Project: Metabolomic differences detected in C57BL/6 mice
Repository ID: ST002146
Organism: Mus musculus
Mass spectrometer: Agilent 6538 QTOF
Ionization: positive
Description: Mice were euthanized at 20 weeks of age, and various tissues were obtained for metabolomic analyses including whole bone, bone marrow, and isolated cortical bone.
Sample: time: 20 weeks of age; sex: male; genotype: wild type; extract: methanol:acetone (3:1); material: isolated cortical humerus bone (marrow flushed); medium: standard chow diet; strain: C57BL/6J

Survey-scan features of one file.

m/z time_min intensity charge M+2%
396.966 4.05 2.2e3 - -
652.832 4.05 2.1e3 2 -
464.840 4.05 2.1e3 - -
311.898 4.07 6.1e3 - -
114.065 4.07 3.5e3 - -
323.033 4.07 3.3e3 - -
448.866 4.07 3.1e3 - -
470.028 4.07 3.1e3 - -
318.977 4.07 3.0e3 - -
668.925 4.07 2.4e3 - -
555.232 4.07 2.1e3 - -
518.849 4.07 1.9e3 - -
259.887 4.07 1.8e3 - -
363.911 4.07 1.5e3 - -
168.151 4.07 1.4e3 - -
825.831 4.07 1.3e3 - -
610.971 4.10 7.5e3 - -
294.997 4.10 6.7e3 - -
406.881 4.10 5.8e3 - -
642.918 4.10 5.2e3 - -
392.909 4.10 4.8e3 - -
376.930 4.10 4.4e3 - -
350.920 4.10 4.3e3 - -
553.881 4.10 4.3e3 - -
457.967 4.10 3.6e3 - -
789.911 4.10 3.3e3 - -
317.978 4.10 3.1e3 - -
163.975 4.10 3.0e3 - -
694.934 4.10 2.9e3 - -
555.880 4.10 2.8e3 - -
495.231 4.10 2.8e3 - -
523.931 4.10 2.7e3 - -
435.984 4.10 2.7e3 - -
595.867 4.10 2.7e3 1 -
757.966 4.10 2.6e3 - -
539.262 4.10 2.6e3 - -
450.865 4.10 2.6e3 - -
819.387 4.10 2.5e3 - -
531.962 4.10 2.5e3 - -
658.888 4.10 2.4e3 - -
611.839 4.10 2.3e3 - -
742.856 4.10 2.3e3 1 -
448.048 4.10 2.1e3 - -
354.977 4.10 2.0e3 - -
653.828 4.10 1.8e3 - -
285.900 4.10 1.7e3 - -
694.430 4.10 1.4e3 - -
877.842 4.10 1.2e3 - -
762.818 4.10 1.1e3 - -
537.906 4.12 7.3e3 - -
481.940 4.12 6.1e3 - -
773.934 4.12 4.8e3 - -
441.988 4.12 4.7e3 - -
539.900 4.12 4.5e3 - -
547.938 4.12 4.3e3 - -
741.322 4.12 3.4e3 - -
497.921 4.12 3.2e3 - -
408.882 4.12 3.2e3 - -
333.950 4.12 3.1e3 - -
628.938 4.12 3.0e3 - -
647.874 4.12 2.5e3 - -
468.920 4.12 2.5e3 - -
579.888 4.12 2.4e3 - -
413.063 4.12 2.4e3 - -
686.889 4.12 2.3e3 - -
621.867 4.12 2.2e3 - -
442.925 4.12 2.2e3 - -
452.950 4.12 2.1e3 - -
511.893 4.12 2.0e3 - -
849.868 4.12 1.8e3 - -
752.890 4.12 1.8e3 - -
847.866 4.12 1.8e3 - -
510.910 4.12 1.7e3 - -
942.751 4.12 1.4e3 - -
1022.745 4.12 1.4e3 - -
1021.756 4.12 1.4e3 - -
891.847 4.12 1.3e3 - -
725.349 4.14 4.5e3 - -
526.888 4.14 2.6e3 - -
673.881 4.14 2.6e3 - -
227.939 4.14 2.4e3 - -
615.923 4.14 2.4e3 - -
680.433 4.14 2.4e3 - -
297.926 4.14 2.1e3 - -
581.883 4.14 2.0e3 - -
584.839 4.14 1.9e3 - -
688.896 4.14 1.8e3 - -
883.791 4.14 1.6e3 - -
940.765 4.14 1.5e3 - -
295.930 4.16 5.0e3 - -
458.898 4.16 3.6e3 - -
207.982 4.16 3.3e3 - -
313.898 4.16 3.1e3 - -
652.406 4.16 3.0e3 - -
505.836 4.16 2.3e3 - -
163.125 4.16 2.0e3 - -
884.784 4.16 1.6e3 1 -
406.993 4.16 1.4e3 - -
858.785 4.16 1.3e3 - -
586.843 4.16 1.3e3 - -
1005.775 4.16 1.3e3 - -
632.370 4.19 7.8e3 2 -
1257.719 4.19 2.1e3 - -
511.209 4.19 2.0e3 - -
254.244 4.19 1.9e3 - -
847.761 4.19 1.3e3 - -
149.115 4.21 1.9e3 - -
232.891 4.23 7.0e3 - -
638.367 4.23 4.5e3 2 -
452.831 4.23 1.8e3 - -
998.719 4.23 1.4e3 - -
945.718 4.23 1.3e3 - -
226.948 4.25 7.1e3 - -
646.352 4.25 3.6e3 1 -
234.891 4.25 2.7e3 - -
379.886 4.25 2.6e3 - -
515.858 4.25 2.6e3 - -
353.884 4.25 2.0e3 - -
678.828 4.25 1.8e3 - -
573.824 4.25 1.7e3 - -
931.721 4.25 1.6e3 - -
905.722 4.25 1.5e3 - -
1042.695 4.25 1.4e3 - -
327.877 4.28 4.8e3 - -
104.958 4.28 3.5e3 - -
106.952 4.28 3.0e3 - -
447.872 4.28 2.7e3 - -
787.811 4.28 2.2e3 - -
499.886 4.28 2.1e3 - -
435.215 4.28 1.9e3 - -
260.892 4.28 1.8e3 - -
872.766 4.28 1.5e3 - -
1040.699 4.28 1.4e3 - -
1081.687 4.28 1.4e3 - -
360.232 4.28 1.4e3 - -
1150.667 4.28 1.2e3 - -
984.731 4.30 1.6e3 - -
994.758 4.30 1.4e3 - -
1161.693 4.30 1.2e3 - -
390.912 4.32 4.7e3 - -
131.959 4.32 3.5e3 - -
443.203 4.32 2.3e3 - -
677.859 4.32 1.9e3 - -
746.814 4.32 1.8e3 - -
505.829 4.32 1.8e3 - -
178.154 4.32 1.8e3 - -
144.133 4.32 1.7e3 - -
955.735 4.32 1.6e3 - -
612.837 4.32 1.6e3 - -
967.758 4.32 1.5e3 - -
788.798 4.32 1.5e3 - -
509.912 4.32 1.5e3 - -
600.818 4.32 1.5e3 - -
856.792 4.32 1.5e3 - -
997.719 4.32 1.4e3 - -
1023.731 4.32 1.3e3 - -
588.926 4.32 1.3e3 - -
993.758 4.32 1.3e3 - -
893.814 4.32 1.3e3 - -
604.899 4.34 3.2e3 - -
583.847 4.34 2.5e3 - -
651.837 4.34 2.4e3 - -
730.848 4.34 2.0e3 - -
683.903 4.34 1.9e3 - -
825.831 4.34 1.9e3 - -
567.874 4.34 1.8e3 - -
798.831 4.34 1.7e3 - -
804.779 4.34 1.6e3 - -
982.737 4.34 1.5e3 - -
848.758 4.34 1.4e3 - -
756.846 4.34 1.3e3 - -
1061.743 4.34 1.1e3 - -
253.945 4.37 4.4e3 - -
405.892 4.37 3.8e3 - -
237.971 4.37 3.6e3 - -
724.459 4.37 3.2e3 - -
785.344 4.37 2.9e3 - -
552.883 4.37 2.6e3 - -
547.930 4.37 2.5e3 - -
669.375 4.37 2.1e3 - -
898.769 4.37 2.0e3 1 -
573.815 4.37 1.9e3 - -
481.948 4.37 1.9e3 - -
688.860 4.37 1.8e3 - -
830.786 4.37 1.7e3 - -
636.847 4.37 1.7e3 - -
857.792 4.37 1.7e3 - -
909.799 4.37 1.6e3 - -
772.821 4.37 1.6e3 - -
805.776 4.37 1.5e3 - -
974.698 4.37 1.4e3 - -
1067.694 4.37 1.4e3 - -
951.772 4.37 1.4e3 - -
631.890 4.37 1.4e3 - -
500.874 4.37 1.4e3 - -
1066.715 4.37 1.3e3 - -
1214.693 4.37 1.3e3 - -
1145.708 4.37 1.2e3 - -
416.910 4.39 5.6e3 - -
364.901 4.39 4.8e3 - -
654.379 4.39 4.4e3 - -
468.928 4.39 3.5e3 - -
620.870 4.39 3.1e3 - -
457.900 4.39 2.9e3 - -
333.950 4.39 2.9e3 - -
699.884 4.39 2.6e3 - -
343.848 4.39 2.5e3 - -
769.374 4.39 2.3e3 - -
814.805 4.39 2.2e3 - -
402.934 4.39 2.1e3 - -
663.870 4.39 2.1e3 - -
719.824 4.39 2.0e3 - -
914.747 4.39 1.8e3 - -
704.843 4.39 1.7e3 - -
888.745 4.39 1.7e3 - -
957.726 4.39 1.6e3 - -
568.861 4.39 1.6e3 - -
1010.731 4.39 1.5e3 - -
642.918 4.39 1.4e3 - -
1134.693 4.39 1.4e3 - -
525.891 4.41 3.1e3 - -
339.900 4.41 2.6e3 - -
329.870 4.41 2.6e3 - -
463.851 4.41 2.5e3 - -
536.914 4.41 2.4e3 - -
323.928 4.41 1.9e3 - -
520.934 4.41 1.9e3 - -
966.754 4.41 1.8e3 - -
882.792 4.41 1.8e3 - -
746.824 4.41 1.8e3 - -
368.864 4.41 1.7e3 - -
968.751 4.41 1.7e3 - -
983.737 4.41 1.5e3 - -
924.771 4.41 1.5e3 - -
170.169 4.41 1.4e3 - -
916.738 4.41 1.4e3 - -
725.771 4.41 1.4e3 - -
1051.718 4.41 1.3e3 1 -
862.732 4.41 1.3e3 - -
531.833 4.44 3.8e3 - -
484.899 4.44 3.4e3 - -
660.380 4.44 3.3e3 - -
757.353 4.44 2.7e3 - -
389.916 4.44 2.7e3 - -
421.867 4.44 2.4e3 - -
735.792 4.44 2.4e3 1 52
446.879 4.44 2.3e3 - -
533.832 4.44 1.7e3 - -
963.678 4.44 1.6e3 - -
873.766 4.44 1.6e3 - -
345.844 4.44 1.6e3 - -
696.420 4.44 1.5e3 - -
988.684 4.44 1.5e3 - -
871.770 4.44 1.5e3 - -
1024.712 4.44 1.4e3 1 -
355.876 4.44 1.4e3 - -
999.708 4.44 1.3e3 - -
567.882 4.44 1.3e3 - -
1131.722 4.44 1.2e3 - -
965.760 4.44 1.2e3 - -
106.948 4.46 5.8e3 - -
489.852 4.46 2.9e3 - -
667.810 4.46 2.2e3 - -
683.785 4.46 2.1e3 - -
116.887 4.46 2.1e3 - -
845.764 4.46 2.1e3 1 -
913.760 4.46 1.9e3 - -
878.726 4.46 1.5e3 - -
1123.665 4.46 1.5e3 - -
149.115 4.46 1.5e3 - -
915.749 4.46 1.5e3 - -
1107.686 4.46 1.4e3 1 99
942.748 4.46 1.4e3 - -
1016.684 4.46 1.4e3 - -
829.794 4.46 1.4e3 - -
779.779 4.46 1.2e3 - -
769.740 4.46 1.2e3 - -
269.917 4.48 5.4e3 - -
473.874 4.48 4.3e3 - -
668.367 4.48 4.2e3 2 -
599.821 4.48 3.5e3 - -
144.137 4.48 3.2e3 - -
693.816 4.48 2.7e3 - -
452.824 4.48 2.2e3 - -
709.791 4.48 2.0e3 - -
829.784 4.48 2.0e3 - -
547.808 4.48 2.0e3 - -
824.712 4.48 1.9e3 - -
887.743 4.48 1.9e3 - -
609.854 4.48 1.8e3 - -
746.947 4.48 1.8e3 - -
761.801 4.48 1.7e3 - -
863.741 4.48 1.5e3 - -
1118.710 4.48 1.4e3 - -
886.753 4.48 1.4e3 - -
366.896 4.48 1.3e3 - -
921.695 4.48 1.2e3 - -
248.866 4.50 6.0e3 - -
541.866 4.50 3.9e3 - -
174.934 4.50 2.9e3 - -
656.783 4.50 2.6e3 - -
588.799 4.50 2.5e3 - -
835.735 4.50 2.4e3 1 77
861.741 4.50 2.3e3 - -
598.833 4.50 2.3e3 - -
751.774 4.50 2.2e3 - -
929.727 4.50 2.2e3 - -
777.779 4.50 2.0e3 - -
919.699 4.50 2.0e3 - -
724.778 4.50 2.0e3 - -
625.828 4.50 1.9e3 - -
962.681 4.50 1.9e3 - -
971.706 4.50 1.8e3 1 74
892.701 4.50 1.8e3 1 -
572.833 4.50 1.8e3 - -
734.802 4.50 1.7e3 - -
902.727 4.50 1.7e3 - -
1065.699 4.50 1.6e3 - -
987.696 4.50 1.6e3 - -
447.879 4.50 1.6e3 - -
820.762 4.50 1.5e3 - -
936.674 4.50 1.4e3 - -
1070.653 4.50 1.4e3 - -
700.768 4.50 1.2e3 - -
190.908 4.53 7.1e3 - -
264.839 4.53 5.9e3 - -
462.855 4.53 5.9e3 - -
353.877 4.53 5.3e3 - -
478.830 4.53 4.7e3 - -
394.869 4.53 4.7e3 - -
266.840 4.53 3.4e3 - -
171.182 4.53 3.1e3 - -
368.871 4.53 2.7e3 - -
378.897 4.53 2.7e3 - -
468.800 4.53 2.6e3 - -
630.780 4.53 2.6e3 - -
326.883 4.53 2.6e3 - -
546.815 4.53 2.4e3 - -
682.794 4.53 2.3e3 - -
850.717 4.53 2.1e3 - -
384.844 4.53 2.1e3 - -
520.815 4.53 2.1e3 - -
1013.701 4.53 2.0e3 - -
918.703 4.53 2.0e3 - -
903.724 4.53 1.9e3 - -
536.785 4.53 1.9e3 - -
851.711 4.53 1.9e3 - -
944.714 4.53 1.8e3 - -
818.760 4.53 1.6e3 - -
986.691 4.53 1.6e3 - -
766.752 4.53 1.6e3 - -
946.699 4.53 1.6e3 - -
244.921 4.53 1.5e3 - -
897.774 4.53 1.5e3 - -
976.663 4.53 1.3e3 - -
1097.654 4.53 1.3e3 - -
124.920 4.55 5.6e3 - -
206.880 4.55 3.6e3 - -
494.806 4.55 3.1e3 - -
672.762 4.55 2.9e3 - -
614.802 4.55 2.8e3 - -
276.869 4.55 2.8e3 - -
290.843 4.55 2.7e3 - -
260.892 4.55 2.4e3 - -
562.789 4.55 2.3e3 - -
139.910 4.55 2.1e3 - -
342.856 4.55 2.0e3 - -
834.740 4.55 2.0e3 - -
144.977 4.55 2.0e3 - -
866.697 4.55 1.9e3 - -
473.200 4.55 1.7e3 - -
695.915 4.55 1.6e3 - -
400.814 4.55 1.2e3 - -
343.983 4.57 6.8e3 - -
317.978 4.57 2.0e3 - -
681.904 4.57 1.6e3 - -
907.439 4.57 1.4e3 - -
328.009 4.59 7.8e3 - -
684.376 4.59 5.4e3 1 -
163.112 4.59 3.7e3 - -
272.178 4.59 3.6e3 - -
359.955 4.59 3.2e3 - -
185.162 4.59 2.2e3 - -
413.070 4.62 6.5e3 - -
339.003 4.62 5.5e3 - -
354.977 4.62 4.4e3 - -
429.048 4.62 4.2e3 - -
232.149 4.62 3.6e3 - -
407.014 4.62 3.1e3 - -
281.005 4.62 2.9e3 - -
292.208 4.62 2.8e3 - -
223.171 4.62 2.8e3 - -
265.031 4.62 2.8e3 - -
768.487 4.62 2.7e3 - -
259.993 4.62 2.4e3 - -
210.189 4.62 1.9e3 - -
829.373 4.62 1.8e3 - -
565.018 4.62 1.5e3 - -
333.950 4.62 1.4e3 - -
845.344 4.62 1.3e3 - -
